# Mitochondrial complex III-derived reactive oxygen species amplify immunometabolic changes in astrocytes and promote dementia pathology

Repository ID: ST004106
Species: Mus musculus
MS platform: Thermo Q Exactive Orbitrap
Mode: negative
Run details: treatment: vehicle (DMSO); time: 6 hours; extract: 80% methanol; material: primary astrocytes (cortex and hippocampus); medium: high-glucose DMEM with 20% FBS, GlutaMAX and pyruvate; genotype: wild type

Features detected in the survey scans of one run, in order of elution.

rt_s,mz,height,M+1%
316,134.061,4.7e4,-
316,263.028,3.4e4,-
318,236.009,5.0e4,-
319,405.024,2.8e4,-
322,170.833,6.1e4,-
322,141.011,2.8e4,-
324,341.019,3.3e4,-
326,188.035,6.0e4,-
327,174.023,1.2e5,-
327,258.984,7.6e4,-
327,130.033,4.0e4,-
328,198.088,3.8e5,8
328,116.972,2.6e5,-
328,201.016,4.8e4,-
332,153.981,3.0e4,-
335,234.080,2.9e5,10
336,194.046,3.7e4,-
340,340.987,4.6e4,-
341,208.119,4.3e4,-
341,268.140,3.8e4,-
343,202.051,3.3e5,13
343,181.009,1.5e5,-
343,146.028,3.4e4,-
343,177.981,2.9e4,-
345,117.056,3.1e5,-
345,176.039,8.5e4,-
345,328.151,3.6e4,-
345,199.098,3.3e4,-
349,201.017,5.8e4,-
349,195.114,5.1e4,-
353,203.002,4.3e4,-
354,147.066,1.1e5,-
354,208.065,1.1e5,-
354,302.027,3.3e4,-
355,465.033,6.3e4,-
357,118.969,9.0e4,-
358,141.011,3.2e4,-
361,133.992,1.9e5,-
361,281.036,3.5e4,-
361,180.034,2.9e4,-
362,279.039,1.1e5,-
362,303.083,3.8e4,-
362,263.012,2.9e4,-
363,243.062,2.5e5,10
363,201.016,6.7e4,-
363,306.058,4.5e4,-
366,303.023,3.9e4,-
367,177.023,1.3e5,10
367,260.981,3.5e4,-
368,144.103,5.4e4,-
370,225.098,1.4e5,-
370,195.088,9.2e4,-
370,212.002,3.9e4,-
370,286.003,3.4e4,-
371,165.077,3.1e5,8
371,245.078,1.2e5,14
371,141.012,3.5e4,-
371,138.056,3.4e4,-
372,161.082,2.8e5,9
372,143.991,9.7e4,-
372,281.054,5.0e4,-
372,305.099,3.6e4,-
373,151.061,5.9e4,-
373,514.672,5.7e4,47
373,146.908,4.8e4,-
373,463.009,3.1e4,-
375,447.034,1.0e5,-
375,383.029,7.0e4,-
376,365.031,3.0e5,-
376,531.004,5.8e4,42
376,299.002,5.5e4,-
379,141.012,3.8e4,-
380,132.057,6.7e4,-
380,107.036,6.3e4,-
380,277.043,3.5e4,-
381,359.046,6.3e4,-
381,220.009,4.8e4,-
381,192.990,4.8e4,-
381,217.022,3.7e4,-
381,381.027,3.2e4,-
381,613.007,2.9e4,-
381,448.036,2.8e4,-
382,301.026,1.1e5,-
382,217.034,1.0e5,-
382,318.994,3.9e4,-
382,500.657,3.7e4,-
384,593.011,3.4e4,-
384,508.045,3.1e4,-
384,525.041,2.9e4,-
385,426.042,7.9e4,-
385,222.044,3.7e4,-
385,592.014,3.4e4,-
386,242.013,5.4e4,-
386,485.048,4.2e4,-
388,379.004,7.0e4,38
388,366.033,6.5e4,-
388,427.037,5.7e4,-
388,269.013,4.5e4,-
389,116.928,3.9e5,-
389,425.040,2.1e5,-
389,507.043,7.6e4,-
389,591.013,6.6e4,-
389,509.040,2.7e4,-
390,367.028,4.4e4,-
390,226.083,3.9e4,-
391,201.016,7.6e4,-
391,220.065,6.5e4,-
391,227.997,6.1e4,-
393,357.061,1.3e5,22
394,162.023,1.3e5,13
394,274.024,4.6e4,-
394,192.024,3.7e4,-
394,178.027,3.6e4,-
395,274.036,6.4e4,-
395,612.100,3.9e4,-
397,122.025,3.0e5,-
397,158.046,2.4e5,6
397,172.098,1.0e5,-
397,255.029,5.5e4,-
397,277.011,3.8e4,-
397,385.074,3.2e4,-
398,247.078,7.7e4,-
398,531.099,5.0e4,-
398,193.033,3.6e4,-
399,636.158,4.6e4,-
399,364.042,4.1e4,-
399,486.063,3.8e4,-
399,211.061,3.0e4,-
399,590.105,2.8e4,-
400,107.050,1.7e5,-
400,470.089,1.7e5,32
400,553.153,9.7e4,55
400,282.039,7.0e4,-
400,260.059,4.5e4,-
400,532.096,3.5e4,-
400,192.041,3.4e4,-
401,448.095,2.0e5,42
401,530.098,1.0e5,-
401,637.154,3.8e4,-
401,292.067,3.7e4,-
401,484.061,3.2e4,-
401,426.104,3.0e4,-
403,411.141,3.4e5,33
403,249.049,2.1e5,12
403,165.069,1.8e5,-
403,493.144,1.5e5,36
403,204.064,1.4e5,-
403,635.155,9.6e4,-
403,575.147,6.3e4,37
403,328.078,6.2e4,-
403,261.038,5.8e4,-
403,404.060,4.8e4,-
403,658.210,4.5e4,-
403,252.087,3.9e4,-
403,740.213,3.8e4,-
403,286.067,3.5e4,-
403,309.058,2.9e4,-
404,351.132,2.2e5,26
404,222.030,2.1e5,16
404,717.158,3.8e4,63
404,72.009,3.5e4,-
405,186.041,7.5e4,-
405,164.015,6.0e4,-
405,164.085,4.4e4,-
405,262.048,4.0e4,-
405,232.059,3.0e4,-
405,100.933,2.9e4,-
405,472.086,2.8e4,-
406,122.025,3.0e5,-
406,222.077,8.5e4,-
406,217.108,5.1e4,-
408,267.091,8.6e4,-
408,552.092,5.2e4,-
409,229.020,1.8e5,-
409,334.078,4.0e4,-
411,118.041,3.9e5,-
411,172.958,3.4e5,-
411,186.078,3.2e5,-
411,154.062,3.1e5,-
411,95.025,2.9e5,-
411,139.051,2.8e5,-
411,161.046,2.7e5,-
411,172.062,2.7e5,-
411,185.083,2.5e5,-
411,187.062,2.5e5,-
411,121.041,2.5e5,-
411,91.030,2.5e5,-
411,135.056,2.4e5,-
411,193.073,2.4e5,-
411,184.062,2.1e5,-
411,152.046,1.9e5,-
411,133.041,1.9e5,-
411,234.976,1.9e5,-
411,110.036,1.8e5,-
411,179.057,1.7e5,-
411,200.057,1.6e5,-
411,140.047,1.6e5,-
411,169.011,1.5e5,-
411,151.051,1.5e5,-
411,173.046,1.4e5,-
